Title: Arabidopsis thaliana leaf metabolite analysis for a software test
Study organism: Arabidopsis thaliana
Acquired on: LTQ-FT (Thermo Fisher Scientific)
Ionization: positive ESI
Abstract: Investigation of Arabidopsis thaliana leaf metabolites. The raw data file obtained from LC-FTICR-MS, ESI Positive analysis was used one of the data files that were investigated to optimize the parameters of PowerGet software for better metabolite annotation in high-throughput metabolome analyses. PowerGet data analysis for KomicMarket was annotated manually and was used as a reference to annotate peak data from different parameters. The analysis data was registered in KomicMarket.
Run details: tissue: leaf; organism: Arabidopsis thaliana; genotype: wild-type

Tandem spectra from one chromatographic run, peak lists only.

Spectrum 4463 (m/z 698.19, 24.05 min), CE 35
Ion m/z | INTENSITY
323.01 | 5
341.01 | 79
385.14 | 6
413.03 | 4
487.00 | 4
546.77 | 100

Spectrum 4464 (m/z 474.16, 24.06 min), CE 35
Ion m/z | INTENSITY
213.02 | 4
231.02 | 28
298.99 | 4
317.02 | 34
334.34 | 10
334.94 | 100

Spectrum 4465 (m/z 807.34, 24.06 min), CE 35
Ion m/z | INTENSITY
613.16 | 45
645.08 | 20
652.17 | 7
684.05 | 8
775.19 | 100

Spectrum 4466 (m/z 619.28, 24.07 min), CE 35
Ion m/z | INTENSITY
452.26 | 45
496.03 | 5
575.20 | 100
601.17 | 95

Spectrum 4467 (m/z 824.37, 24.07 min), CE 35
Ion m/z | INTENSITY
413.00 | 6
467.29 | 11
490.36 | 6
601.99 | 8
612.46 | 14
644.01 | 14
662.09 | 100
664.36 | 7
671.99 | 11
683.36 | 10
692.46 | 12
701.38 | 30
731.11 | 11
735.51 | 9
738.19 | 7
742.19 | 7
743.04 | 8
750.48 | 19
763.72 | 18
770.74 | 19
774.85 | 9
778.00 | 21
780.12 | 31
787.75 | 7
792.21 | 16
805.84 | 28
810.94 | 6
814.83 | 34

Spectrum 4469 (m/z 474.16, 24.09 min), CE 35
Ion m/z | INTENSITY
213.03 | 6
230.98 | 26
299.07 | 4
316.96 | 30
334.92 | 100

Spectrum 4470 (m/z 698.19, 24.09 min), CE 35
Ion m/z | INTENSITY
207.26 | 4
323.02 | 9
341.06 | 81
385.13 | 6
413.00 | 7
487.08 | 7
546.23 | 12
546.84 | 100
679.36 | 4
680.51 | 7

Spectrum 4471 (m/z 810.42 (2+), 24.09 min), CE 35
Ion m/z | INTENSITY
665.79 | 6
666.51 | 7
679.97 | 53
680.99 | 4
722.59 | 15
727.66 | 5
736.54 | 100
737.43 | 5
787.85 | 11
788.51 | 9
793.54 | 8
801.67 | 5
994.42 | 4
1065.40 | 7
1164.49 | 18
1165.55 | 8
1221.62 | 5
1222.58 | 5

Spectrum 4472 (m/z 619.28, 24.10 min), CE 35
Ion m/z | INTENSITY
452.12 | 40
460.22 | 6
575.21 | 100
601.14 | 91

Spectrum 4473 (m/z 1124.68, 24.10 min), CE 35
Ion m/z | INTENSITY
995.57 | 8
1038.64 | 4
1065.72 | 22
1066.60 | 100
1106.59 | 26

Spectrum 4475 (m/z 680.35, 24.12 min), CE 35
Ion m/z | INTENSITY
341.80 | 12
379.12 | 14
439.15 | 10
483.27 | 22
519.17 | 14
539.12 | 19
540.21 | 18
548.46 | 9
557.25 | 16
581.06 | 19
602.12 | 75
615.98 | 24
617.31 | 29
618.71 | 11
619.41 | 15
620.29 | 12
623.24 | 42
624.22 | 11
624.87 | 17
630.31 | 36
633.00 | 27
636.08 | 34
644.54 | 9
648.11 | 44
649.04 | 19
661.57 | 25
662.29 | 100
663.40 | 11

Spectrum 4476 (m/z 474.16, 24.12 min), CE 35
Ion m/z | INTENSITY
213.00 | 7
231.05 | 20
316.91 | 31
334.91 | 100

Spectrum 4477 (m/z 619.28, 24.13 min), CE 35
Ion m/z | INTENSITY
452.11 | 33
460.19 | 7
493.15 | 4
496.09 | 5
575.11 | 100
601.09 | 91

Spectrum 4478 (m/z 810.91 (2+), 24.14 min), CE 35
Ion m/z | INTENSITY
665.79 | 8
666.41 | 6
680.00 | 49
680.88 | 7
722.60 | 16
727.51 | 5
736.50 | 100
737.31 | 9
788.01 | 15
792.72 | 5
793.57 | 9
801.62 | 4
1065.45 | 7
1164.41 | 17
1165.49 | 6
1221.52 | 6
1222.51 | 4

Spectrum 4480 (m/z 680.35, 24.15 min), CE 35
Ion m/z | INTENSITY
362.26 | 13
411.49 | 10
481.36 | 11
483.29 | 18
507.07 | 39
513.14 | 12
514.04 | 9
515.20 | 11
536.19 | 16
538.00 | 9
539.19 | 18
551.21 | 15
590.41 | 18
594.22 | 15
602.21 | 38
606.22 | 13
615.99 | 37
618.45 | 15
623.14 | 18
625.18 | 29
630.13 | 30
634.09 | 11
636.54 | 23
644.12 | 22
648.13 | 100
655.71 | 9
662.06 | 99
666.90 | 22

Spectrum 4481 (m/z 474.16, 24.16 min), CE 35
Ion m/z | INTENSITY
213.15 | 7
230.96 | 15
316.85 | 31
334.88 | 100
439.01 | 5

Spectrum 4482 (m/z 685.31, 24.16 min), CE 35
Ion m/z | INTENSITY
365.10 | 4
523.21 | 100
524.22 | 9

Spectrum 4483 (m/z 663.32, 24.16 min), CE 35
Ion m/z | INTENSITY
357.28 | 6
363.21 | 5
401.05 | 25
448.19 | 22
492.03 | 34
496.10 | 14
501.18 | 11
524.10 | 5
540.08 | 87
575.51 | 7
587.11 | 19
595.72 | 5
619.22 | 39
631.06 | 100
645.14 | 13

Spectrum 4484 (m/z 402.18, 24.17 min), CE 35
Ion m/z | INTENSITY
119.23 | 100
133.22 | 8
136.07 | 5
161.19 | 11
185.20 | 17
199.23 | 7
203.21 | 18
209.27 | 7
227.10 | 22
229.04 | 51
244.81 | 11
247.19 | 9
271.03 | 5
272.20 | 5
307.80 | 5
330.42 | 5
331.10 | 38
342.91 | 7
349.06 | 24
356.28 | 6
359.15 | 5
369.05 | 13
371.69 | 6
380.05 | 5
383.16 | 16
384.29 | 9
385.64 | 4
392.82 | 7

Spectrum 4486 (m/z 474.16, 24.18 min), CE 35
Ion m/z | INTENSITY
213.24 | 6
230.89 | 13
316.89 | 31
334.94 | 100
438.91 | 5

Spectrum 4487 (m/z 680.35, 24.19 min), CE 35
Ion m/z | INTENSITY
396.11 | 7
419.45 | 6
476.06 | 7
482.17 | 10
483.15 | 26
485.32 | 8
496.67 | 13
497.33 | 30
507.21 | 9
513.97 | 9
515.08 | 53
518.98 | 8
539.13 | 7
576.35 | 15
593.64 | 12
598.19 | 8
616.17 | 24
616.99 | 9
623.21 | 9
624.05 | 17
624.97 | 7
630.16 | 42
636.17 | 10
646.28 | 6
648.04 | 100
657.15 | 8
662.06 | 85
666.07 | 6

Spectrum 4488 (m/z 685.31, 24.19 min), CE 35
Ion m/z | INTENSITY
421.12 | 5
523.22 | 100
524.33 | 9

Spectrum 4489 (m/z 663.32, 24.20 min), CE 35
Ion m/z | INTENSITY
283.14 | 6
339.20 | 7
401.10 | 28
429.43 | 8
440.28 | 5
448.25 | 11
451.16 | 7
461.49 | 4
489.63 | 7
492.03 | 35
496.20 | 11
517.28 | 6
524.27 | 8
539.60 | 16
540.25 | 100
541.10 | 8
577.14 | 5
587.14 | 16
601.23 | 5
610.47 | 6
617.12 | 7
619.18 | 69
630.99 | 78
631.74 | 5
639.80 | 5
645.25 | 39

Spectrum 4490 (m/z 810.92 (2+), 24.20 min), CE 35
Ion m/z | INTENSITY
308.18 | 4
665.72 | 12
666.39 | 9
680.00 | 78
680.86 | 7
722.34 | 13
722.99 | 12
727.72 | 9
736.29 | 100
736.92 | 85
788.01 | 34
793.18 | 11
794.16 | 5
801.73 | 6
994.45 | 6
1065.44 | 13
1066.51 | 5
1164.53 | 32
1165.53 | 15
1221.60 | 12
1222.49 | 6

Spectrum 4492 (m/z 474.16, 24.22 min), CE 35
Ion m/z | INTENSITY
212.92 | 10
230.99 | 12
316.88 | 29
334.96 | 100
438.97 | 5

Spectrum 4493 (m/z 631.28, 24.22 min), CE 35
Ion m/z | INTENSITY
369.17 | 7
478.06 | 16
490.17 | 9
508.19 | 9
509.50 | 16
510.12 | 100
599.09 | 20

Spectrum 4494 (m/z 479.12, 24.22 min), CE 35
Ion m/z | INTENSITY
391.15 | 53
393.13 | 12
435.06 | 100

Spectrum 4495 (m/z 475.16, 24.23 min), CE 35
Ion m/z | INTENSITY
213.11 | 9
230.92 | 11
316.97 | 22
317.93 | 10
334.89 | 100
335.90 | 32
439.01 | 5

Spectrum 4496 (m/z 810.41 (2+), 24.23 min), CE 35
Ion m/z | INTENSITY
665.99 | 17
679.80 | 32
680.46 | 26
722.58 | 14
727.63 | 5
736.51 | 100
737.42 | 11
788.06 | 18
793.16 | 9
994.48 | 5
1065.35 | 7
1164.43 | 18
1165.48 | 11
1221.54 | 9
1222.55 | 4

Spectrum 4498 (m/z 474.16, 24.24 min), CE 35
Ion m/z | INTENSITY
213.18 | 7
230.95 | 14
316.42 | 7
317.10 | 25
334.92 | 100
438.92 | 5

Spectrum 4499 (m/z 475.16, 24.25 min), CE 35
Ion m/z | INTENSITY
212.98 | 10
230.93 | 12
316.81 | 26
317.96 | 4
334.96 | 100
336.03 | 16
438.99 | 5

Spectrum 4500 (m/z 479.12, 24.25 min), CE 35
Ion m/z | INTENSITY
349.19 | 4
391.14 | 56
393.07 | 11
435.07 | 100

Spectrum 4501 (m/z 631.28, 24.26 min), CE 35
Ion m/z | INTENSITY
369.24 | 8
478.17 | 13
490.19 | 13
508.17 | 7
509.36 | 8
510.10 | 100
587.40 | 7
599.18 | 20

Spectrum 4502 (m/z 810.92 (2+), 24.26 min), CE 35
Ion m/z | INTENSITY
666.06 | 15
680.00 | 44
680.86 | 6
722.46 | 13
736.51 | 100
737.39 | 12
787.78 | 8
788.53 | 11
793.21 | 7
994.30 | 5
1065.44 | 9
1164.44 | 20
1165.54 | 10
1221.59 | 8
1222.64 | 4

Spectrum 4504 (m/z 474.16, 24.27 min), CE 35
Ion m/z | INTENSITY
213.11 | 10
231.04 | 11
316.90 | 26
334.97 | 100
438.87 | 5

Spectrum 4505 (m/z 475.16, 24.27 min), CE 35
Ion m/z | INTENSITY
213.05 | 9
230.96 | 11
316.88 | 23
317.97 | 6
334.95 | 100
335.96 | 21
438.97 | 4

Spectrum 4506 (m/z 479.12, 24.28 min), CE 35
Ion m/z | INTENSITY
391.21 | 51
393.17 | 10
435.04 | 100

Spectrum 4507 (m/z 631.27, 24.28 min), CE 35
Ion m/z | INTENSITY
369.12 | 7
478.13 | 11
490.18 | 11
508.14 | 7
510.18 | 100
587.25 | 12
599.17 | 21

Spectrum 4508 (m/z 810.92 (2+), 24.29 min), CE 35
Ion m/z | INTENSITY
665.75 | 8
666.39 | 9
680.00 | 56
680.89 | 5
722.57 | 17
727.57 | 4
736.52 | 100
737.40 | 9
787.76 | 7
788.39 | 10
792.76 | 4
793.54 | 9
801.56 | 4
994.42 | 5
1065.45 | 8
1164.53 | 15
1165.58 | 9
1221.57 | 8
1222.54 | 5

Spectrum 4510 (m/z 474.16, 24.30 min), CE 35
Ion m/z | INTENSITY
213.08 | 7
230.94 | 11
316.30 | 5
316.94 | 26
335.02 | 100
438.99 | 5

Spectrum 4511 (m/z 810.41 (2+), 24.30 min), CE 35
Ion m/z | INTENSITY
665.98 | 14
679.99 | 50
680.90 | 4
722.34 | 12
722.98 | 7
727.66 | 6
736.49 | 100
737.46 | 8
788.05 | 17
793.39 | 9
1065.43 | 9
1164.49 | 19
1165.53 | 9
1221.51 | 8
1222.48 | 4

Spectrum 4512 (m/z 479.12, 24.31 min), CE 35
Ion m/z | INTENSITY
391.10 | 50
393.08 | 11
435.20 | 100

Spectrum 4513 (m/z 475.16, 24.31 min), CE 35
Ion m/z | INTENSITY
212.97 | 8
230.95 | 11
316.33 | 6
316.99 | 20
317.92 | 6
334.95 | 100
336.03 | 24
438.95 | 5

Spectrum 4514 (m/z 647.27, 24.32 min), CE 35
Ion m/z | INTENSITY
480.23 | 18
524.06 | 5
603.28 | 36
629.14 | 100

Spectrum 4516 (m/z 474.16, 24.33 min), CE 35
Ion m/z | INTENSITY
212.97 | 10
230.99 | 14
277.31 | 5
316.37 | 7
317.01 | 19
323.05 | 5
334.93 | 100
439.03 | 4

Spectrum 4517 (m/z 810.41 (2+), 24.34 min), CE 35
Ion m/z | INTENSITY
665.81 | 9
666.53 | 8
679.95 | 53
680.85 | 5
722.56 | 15
727.63 | 5
736.53 | 100
737.40 | 8
787.80 | 6
788.46 | 10
793.43 | 8
994.42 | 5
1065.44 | 9
1164.44 | 18
1165.53 | 9
1221.52 | 7

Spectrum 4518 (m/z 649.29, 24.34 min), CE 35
Ion m/z | INTENSITY
277.13 | 4
289.08 | 5
368.80 | 5
373.38 | 5
433.17 | 5
480.08 | 4
482.37 | 7
487.08 | 10
519.26 | 9
526.02 | 41
545.28 | 5
549.76 | 4
558.92 | 9
566.13 | 5
573.36 | 5
575.24 | 4
580.24 | 7
587.37 | 7
599.17 | 10
601.33 | 5
605.11 | 100
613.04 | 20
617.12 | 16
631.07 | 82

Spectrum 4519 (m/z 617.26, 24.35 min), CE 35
Ion m/z | INTENSITY
494.24 | 4
573.21 | 100
599.11 | 40

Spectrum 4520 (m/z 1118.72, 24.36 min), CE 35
Ion m/z | INTENSITY
453.31 | 34
559.01 | 40
586.97 | 9
661.04 | 34
671.15 | 17
683.47 | 32
685.06 | 26
765.67 | 9
768.78 | 56
868.37 | 58
944.24 | 62
948.69 | 96
956.26 | 23
988.26 | 10
989.57 | 59
1026.37 | 100
1047.47 | 35
1049.87 | 21
1070.50 | 44
1082.39 | 88
1085.95 | 49
1100.54 | 34

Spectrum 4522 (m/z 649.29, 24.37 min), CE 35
Ion m/z | INTENSITY
372.46 | 6
450.22 | 5
460.28 | 5
479.07 | 5
480.20 | 5
481.38 | 5
482.28 | 4
486.94 | 6
487.54 | 5
508.08 | 7
510.17 | 17
514.29 | 5
526.22 | 36
551.16 | 11
563.11 | 4
567.99 | 7
573.32 | 6
585.41 | 6
587.47 | 8
599.19 | 8
601.26 | 8
603.26 | 5
605.28 | 100
613.14 | 11
616.68 | 11
617.30 | 14
619.02 | 6
631.13 | 100

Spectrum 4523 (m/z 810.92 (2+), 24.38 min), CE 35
Ion m/z | INTENSITY
308.23 | 4
666.01 | 20
679.98 | 86
680.90 | 7
722.56 | 27
727.65 | 10
728.48 | 4
736.30 | 100
736.93 | 71
788.00 | 32
793.07 | 10
793.98 | 9
801.61 | 6
994.43 | 8
1065.42 | 15
1164.46 | 26
1165.49 | 17
1221.50 | 11
1222.49 | 9
